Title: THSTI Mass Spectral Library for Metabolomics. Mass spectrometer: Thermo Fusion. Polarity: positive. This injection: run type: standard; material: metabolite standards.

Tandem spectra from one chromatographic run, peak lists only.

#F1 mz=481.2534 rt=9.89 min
90.977:94
148.069:39
161.894:40
171.006:138
189.017:228
215.088:39
301.141:718
352.014:54
413.267:999
414.272:90

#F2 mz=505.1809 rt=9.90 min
90.977:11
303.123:37
437.162:31
437.194:999
438.197:119

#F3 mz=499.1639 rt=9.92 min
90.977:369
98.976:535
124.991:509
143.002:999
158.965:346
161.012:327
185.012:688
233.049:291
251.059:416
259.064:391
277.075:433
295.088:208
365.091:231
453.159:376

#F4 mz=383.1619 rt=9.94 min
72.061:39
90.122:33
105.034:73
142.039:999
143.048:143
145.050:34
155.047:525
202.109:46
245.094:455
260.183:35
303.220:33
305.919:37
305.939:36
351.139:184

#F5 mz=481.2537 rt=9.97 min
90.977:94
92.880:19
152.035:19
171.006:186
189.016:328
202.109:21
256.932:26
297.036:21
301.141:692
302.147:40
395.472:22
413.267:999
414.273:82
435.100:131

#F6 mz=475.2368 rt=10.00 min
179.002:178
187.101:117
197.012:350
204.981:130
205.111:237
215.023:75
222.992:999
237.007:71
241.002:776
291.127:174
309.138:435
327.148:60
335.117:763
353.127:471

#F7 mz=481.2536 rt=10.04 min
90.977:84
145.051:25
165.990:20
171.005:158
189.016:269
210.014:18
301.141:699
302.146:27
405.170:65
413.267:999
414.271:129

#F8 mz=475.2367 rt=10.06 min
179.002:165
187.101:126
197.012:376
204.981:137
205.111:236
222.992:999
237.007:83
241.002:865
255.018:56
291.127:137
309.138:486
327.148:85
335.117:851
353.127:493

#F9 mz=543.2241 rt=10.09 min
55.912:55
55.960:52
55.982:68
189.017:117
217.817:80
275.209:72
301.144:333
383.021:65
396.768:65
413.266:999
489.438:82

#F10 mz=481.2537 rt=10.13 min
189.017:20
202.108:24
301.144:69
394.218:22
412.224:113
413.236:22
413.270:111
430.235:181
447.243:45
448.246:999
449.248:257
465.253:19
466.256:906
467.259:225

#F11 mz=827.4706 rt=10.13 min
149.025:46
149.170:34
175.015:32
336.934:36
355.264:377
391.888:33
419.183:559
429.234:71
437.194:999
438.201:53
447.244:241
448.249:33
465.257:149
721.665:43

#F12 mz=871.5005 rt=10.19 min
407.167:118
408.173:59
409.183:999
410.186:84
425.176:59
426.185:111
427.193:750
428.197:56
441.208:38
444.196:75
445.204:369
453.258:55
462.206:82
463.214:180

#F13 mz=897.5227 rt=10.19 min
80.948:313
431.277:173
432.280:10
453.259:999
453.296:11
454.262:75
489.236:662
489.319:19
490.238:46

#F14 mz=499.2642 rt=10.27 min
65.996:11
83.874:10
90.977:199
105.027:11
132.062:12
158.964:150
226.953:24
301.144:22
435.251:67
453.223:28
453.259:999
454.263:110
474.884:12

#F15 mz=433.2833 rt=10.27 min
81.070:126
90.977:112
119.086:141
237.247:131
409.155:123
433.282:999

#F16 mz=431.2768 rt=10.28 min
86.977:8
90.977:186
92.930:7
123.117:13
158.964:125
202.108:11
220.133:7
253.092:37
301.143:16
311.295:102
312.130:9
312.300:34
381.690:8
431.276:999

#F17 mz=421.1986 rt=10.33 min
88.935:27
90.977:120
102.092:62
156.930:26
234.779:25
283.265:105
285.111:33
340.324:166
421.199:999

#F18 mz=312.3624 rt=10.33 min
51.920:21
57.022:16
57.974:16
89.883:20
91.055:20
98.061:16
109.065:21
132.173:19
146.913:26
258.823:16
289.825:17
299.063:17
312.363:999

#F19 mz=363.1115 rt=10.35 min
78.940:41
83.978:43
90.977:999
153.135:40
156.899:35
158.965:52
197.013:44
232.859:40
249.149:37
253.075:405
271.088:66
297.067:46
312.367:39
335.156:48

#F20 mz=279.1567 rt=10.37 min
80.948:31
84.960:95
95.086:13
121.029:14
149.023:999
150.027:19
158.928:100
176.940:55
186.923:36
201.048:64
204.935:50
219.057:291
220.061:17
232.931:25

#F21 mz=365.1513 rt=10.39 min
53.910:102
54.009:99
82.955:110
90.977:999
145.051:106
175.954:135
254.717:118
294.230:105

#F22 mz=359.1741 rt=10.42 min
131.002:45
149.012:87
163.028:24
239.132:56
257.143:999
258.146:46
271.158:288
275.153:613
276.156:26
280.159:25
289.169:160
303.184:30

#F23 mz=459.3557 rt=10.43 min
51.039:26
85.035:23
134.835:22
156.053:21
202.109:47
223.754:19
278.741:23
300.179:21
322.919:23
383.085:29
401.095:25
459.356:999

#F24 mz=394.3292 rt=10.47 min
50.058:633
64.971:671
82.946:842
108.911:639
119.991:596
134.040:662
145.051:812
202.108:999
202.807:689
228.837:780
324.258:808
379.058:689

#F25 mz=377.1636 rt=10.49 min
84.960:311
202.108:44
232.929:56
275.134:127
277.149:98
293.143:491
295.158:437
307.158:878
308.164:44
311.154:79
313.170:38
325.171:138
349.169:378
377.164:999

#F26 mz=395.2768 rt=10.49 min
123.118:37
134.098:40
202.109:48
301.674:40
304.136:41
395.277:999

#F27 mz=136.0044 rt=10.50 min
55.952:30
56.993:24
77.057:21
84.960:999
88.991:593
89.963:22
91.055:229
102.971:82
104.949:28
105.071:25
107.001:443
107.086:33
121.017:43
125.012:36

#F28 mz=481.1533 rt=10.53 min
84.960:129
90.977:50
119.086:999
143.002:46
221.050:60
229.003:51
237.045:57
251.060:52
287.062:52
334.179:44
335.082:48
339.024:46
347.083:191
481.155:59

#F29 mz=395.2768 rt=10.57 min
56.004:28
94.967:24
100.077:24
105.034:23
123.118:46
145.050:24
193.102:35
202.108:43
236.839:24
284.332:33
295.873:26
297.135:28
395.277:999

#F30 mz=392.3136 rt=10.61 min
63.000:16
78.896:19
106.999:18
123.118:23
149.023:999
150.027:163
154.076:23
202.109:25
232.929:37
236.163:26
250.180:78
392.313:807

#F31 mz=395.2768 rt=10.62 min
59.030:20
66.894:19
196.961:21
202.772:16
334.354:21
395.277:999

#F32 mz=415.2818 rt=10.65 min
80.902:39
80.948:54
90.977:206
119.086:816
202.108:46
213.220:36
250.010:30
313.116:33
380.100:34
415.282:999

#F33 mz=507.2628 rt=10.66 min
80.948:58
90.977:242
411.221:382
429.231:999
430.237:67
447.242:291
489.254:61
507.265:330

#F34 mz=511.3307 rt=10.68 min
90.977:81
185.012:339
203.023:999
204.026:16
217.039:85
220.935:42
221.033:255
325.169:235
333.150:13
338.340:16
343.179:816
344.182:54
357.195:55
361.191:102

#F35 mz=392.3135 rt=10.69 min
149.023:999
150.028:114
201.096:21
202.111:22
330.710:22
333.003:20
374.801:21
380.385:20
392.313:499

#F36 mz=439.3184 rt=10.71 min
80.976:21
90.977:45
94.878:21
101.897:20
122.853:25
131.124:23
150.937:25
151.080:24
162.989:21
202.109:32
421.311:100
439.319:999

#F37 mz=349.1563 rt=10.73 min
51.048:238
72.057:210
72.913:284
82.946:271
128.911:209
206.098:999
207.106:904
288.164:186
320.957:203

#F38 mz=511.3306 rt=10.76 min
90.977:79
159.033:17
167.002:23
185.012:343
203.023:999
204.026:20
217.039:97
220.935:24
221.033:252
325.169:280
343.179:832
344.184:54
357.196:49
361.191:105

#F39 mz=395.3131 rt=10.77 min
113.077:63
123.118:109
184.062:55
299.251:54
395.317:999

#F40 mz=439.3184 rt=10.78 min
74.098:9
85.060:11
90.974:12
90.977:52
143.051:11
202.109:13
224.926:11
337.031:13
408.066:11
421.307:93
439.319:999

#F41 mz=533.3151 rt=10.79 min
329.180:48
331.197:66
348.200:71
349.208:101
361.208:61
375.260:37
411.260:67
415.256:63
429.267:128
437.274:212
455.284:999
456.288:111
473.298:76
483.279:32

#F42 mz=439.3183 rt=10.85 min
78.924:44
90.977:52
197.816:46
202.109:98
228.148:46
339.941:43
421.312:88
439.317:999

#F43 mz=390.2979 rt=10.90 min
58.079:39
84.012:35
90.977:53
123.118:53
149.023:999
190.095:40
390.298:66

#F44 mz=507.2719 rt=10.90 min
273.110:6
359.183:27
507.276:999

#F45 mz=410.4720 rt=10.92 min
66.941:20
82.946:20
84.081:26
84.960:25
90.977:35
100.873:21
119.086:91
202.108:24
232.821:19
242.286:19
343.222:154
367.263:80
396.964:27
410.472:999

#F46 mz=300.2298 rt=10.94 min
52.032:168
95.086:221
117.975:181
151.025:230
153.004:237
169.036:999
171.015:330
188.807:175
213.072:235
215.980:197
268.100:208

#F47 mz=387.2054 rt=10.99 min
112.991:39
131.002:35
149.012:20
177.007:10
267.163:180
285.174:999
286.177:54
299.189:74
303.184:287
304.188:17
317.200:26

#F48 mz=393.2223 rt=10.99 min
50.898:16
90.977:999
94.027:22
117.873:15
149.024:20
182.952:30
184.798:16
201.839:15
273.182:67
276.195:21
290.172:33
308.336:16
325.236:105
362.305:17

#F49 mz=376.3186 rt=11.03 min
84.081:69
90.978:62
103.044:51
111.092:111
158.021:54
163.153:54
180.933:64
250.941:63
310.312:83
376.319:999

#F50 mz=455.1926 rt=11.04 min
198.991:999
199.246:252
202.949:263
313.060:229

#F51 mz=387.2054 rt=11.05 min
131.002:23
149.012:56
267.163:115
285.174:999
286.177:61
299.189:275
303.184:328
304.188:20
308.189:26
317.201:93
323.226:96
341.237:229
355.252:83
359.247:19

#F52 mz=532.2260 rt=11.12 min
60.019:56
88.877:55
123.118:65
133.051:54
139.901:64
139.907:64
161.134:67
181.788:58
320.237:65
331.312:59
358.309:999
360.326:279
376.320:95
388.949:63

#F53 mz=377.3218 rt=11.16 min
75.894:205
79.966:191
91.061:185
160.804:175
309.190:210
377.325:999

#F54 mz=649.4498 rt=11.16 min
65.093:5
294.792:5
351.344:6
363.722:6
573.833:7
649.450:999

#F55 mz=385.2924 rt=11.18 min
97.102:17
185.013:63
185.962:13
191.833:14
199.029:74
203.024:21
217.039:397
218.043:11
231.055:20
235.049:94
320.032:13
352.262:37
370.274:60
385.293:999

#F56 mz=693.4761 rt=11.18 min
56.044:11
77.052:20
78.931:11
90.977:10
107.069:10
107.122:11
141.010:11
457.105:11
527.361:11
527.878:12
565.416:11
603.707:11
607.989:10
693.476:999

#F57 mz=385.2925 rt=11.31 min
81.070:43
161.031:200
217.040:86
233.121:42
385.293:999

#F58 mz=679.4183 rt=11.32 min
72.030:51
73.977:48
90.977:107
195.007:52
220.936:83
310.864:50
343.134:214
345.663:54
548.585:47
571.474:56
617.154:59
679.419:999

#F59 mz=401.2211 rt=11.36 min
85.065:128
281.179:230
299.190:999
300.193:58
313.205:65
317.200:248
318.204:17
343.131:112
355.125:115
373.136:611
374.139:53
387.153:50
391.147:358
392.151:37

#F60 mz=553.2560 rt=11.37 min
89.060:11
285.110:6
419.183:102
420.186:8
553.257:999

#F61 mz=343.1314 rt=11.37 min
112.981:45
130.897:40
141.158:41
142.174:48
202.109:44
277.700:54
343.131:999

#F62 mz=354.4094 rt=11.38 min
85.102:6
354.410:999

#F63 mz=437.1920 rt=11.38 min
90.977:44
107.868:30
151.856:27
183.809:29
303.122:45
366.084:31
377.128:42
395.143:37
437.194:999

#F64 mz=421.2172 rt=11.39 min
80.948:13
89.060:127
90.977:32
133.087:55
156.055:999
157.059:48
184.090:62
309.093:17
376.291:18
394.303:36
421.217:110

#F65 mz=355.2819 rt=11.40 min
50.980:5
73.043:6
85.102:7
95.086:8
99.061:7
132.108:7
221.231:6
355.282:999

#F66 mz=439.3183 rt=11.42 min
52.988:40
89.060:72
90.977:60
198.899:39
228.781:41
319.195:999
320.201:149
337.206:386
338.881:40
378.325:49
396.335:50
406.322:47
432.469:40
439.318:999

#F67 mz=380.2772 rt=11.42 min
94.027:999
100.113:173
115.077:133
136.907:117
150.090:263
164.106:170
222.148:525
250.180:128

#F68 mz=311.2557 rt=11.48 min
66.020:305
89.862:290
91.055:431
95.086:439
103.868:297
105.071:641
135.045:342
161.097:431
209.118:350
228.824:325
240.260:297
311.257:999

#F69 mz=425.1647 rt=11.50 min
88.076:18
90.977:32
220.934:24
254.096:12
258.091:12
272.107:129
273.111:10
282.092:77
283.099:47
378.295:26
396.306:60
398.291:19
408.162:11
425.165:999

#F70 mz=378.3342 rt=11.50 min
53.909:65
89.060:999
127.993:115
133.087:380
155.987:150
159.983:393
170.004:108
173.998:443
184.019:95
188.013:455
198.035:110
212.050:71
240.082:81
378.335:472

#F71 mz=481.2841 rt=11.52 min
57.978:14
133.087:13
226.217:15
248.791:14
324.121:14
324.740:13
367.746:13
383.159:15
397.920:14
403.247:14
481.285:999

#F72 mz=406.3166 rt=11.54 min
179.939:13
203.218:13
213.079:12
221.752:14
360.315:30
376.310:84
378.322:999
379.325:131
388.310:24
396.333:607
397.339:87
403.992:14
406.321:95

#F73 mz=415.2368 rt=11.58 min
112.990:25
119.084:12
131.001:32
149.011:23
177.007:16
295.195:315
296.198:23
313.205:999
314.209:72
327.221:71
331.216:160
345.233:16

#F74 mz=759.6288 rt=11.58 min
376.289:569
377.293:34
394.300:999
395.303:70
408.314:31
422.295:576
423.297:40

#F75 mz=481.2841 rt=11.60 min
108.048:62
149.013:64
183.020:58
217.981:55
221.105:56
324.249:71
481.286:999

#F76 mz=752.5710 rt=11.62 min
177.007:13
295.195:319
296.199:11
313.205:999
314.208:52
327.221:69
331.216:172
369.232:119
376.290:61
394.299:92
415.237:76
422.295:58

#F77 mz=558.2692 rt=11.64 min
61.037:26
90.977:999
140.175:29
220.936:176
229.826:28
382.267:27
394.301:111
408.468:33

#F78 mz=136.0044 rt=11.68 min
74.989:21
84.960:999
88.991:581
91.055:90
102.971:40
103.007:23
107.001:419
107.086:36
109.011:28
121.018:49

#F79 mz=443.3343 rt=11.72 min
76.051:27
90.977:145
118.157:29
443.334:999

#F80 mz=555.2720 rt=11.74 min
90.977:236
106.845:61
129.935:60
190.952:54
220.936:103
282.907:120
304.812:72
357.147:500
421.203:299
555.273:999

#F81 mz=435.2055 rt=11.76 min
80.949:659
84.960:999
90.978:882
128.108:590
133.854:581
195.193:622
303.122:829
305.229:598
327.070:628
334.898:668
372.803:577

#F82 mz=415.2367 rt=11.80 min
112.990:25
119.085:21
131.001:31
149.012:22
295.195:314
296.198:24
313.205:999
314.209:76
327.221:79
331.216:175
345.231:19
357.147:21
387.151:32
405.162:28

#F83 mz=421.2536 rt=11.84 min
52.051:23
67.099:18
90.977:999
128.157:17
137.019:19
151.002:87
159.129:20
182.952:176
301.214:68
311.679:18
318.204:28
353.266:165
376.290:30
394.300:25

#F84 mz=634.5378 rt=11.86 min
304.261:304
305.265:25
353.244:26
353.266:999
354.249:13
354.269:77

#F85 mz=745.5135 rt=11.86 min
131.002:20
149.012:13
295.195:312
296.198:19
313.205:999
314.209:60
327.221:74
331.216:161
339.221:15
345.232:12
357.147:22
369.232:132
387.242:64
415.237:59

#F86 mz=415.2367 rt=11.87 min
112.991:29
131.002:32
149.012:18
295.195:357
296.198:25
313.205:999
314.209:68
327.221:74
331.216:146
332.219:11
345.232:14

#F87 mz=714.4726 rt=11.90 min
184.018:207
188.013:267
198.034:252
212.050:334
226.065:364
240.081:355
254.097:311
268.112:185
308.143:192
310.159:720
311.167:448
313.274:714
329.178:999
347.188:178

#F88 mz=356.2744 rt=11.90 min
54.071:847
61.907:703
84.112:681
90.977:999
109.102:923
145.050:732
253.160:855
286.975:750
337.002:761

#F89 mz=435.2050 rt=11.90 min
95.086:165
150.991:431
152.986:999
166.986:262
168.982:556
170.997:75
175.008:120
179.003:72
191.003:101
193.018:83
196.976:522
206.998:92
211.080:96
313.276:254

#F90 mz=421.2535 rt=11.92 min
77.017:20
90.977:999
135.972:23
137.019:26
151.002:26
182.951:182
301.214:96
317.200:39
318.204:128
353.266:163

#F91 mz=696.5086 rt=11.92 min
295.195:339
296.201:14
313.175:14
313.205:999
314.209:60
327.221:88
329.179:26
331.216:193
338.239:45
339.222:14
345.232:11
366.234:53
369.231:121
415.240:50
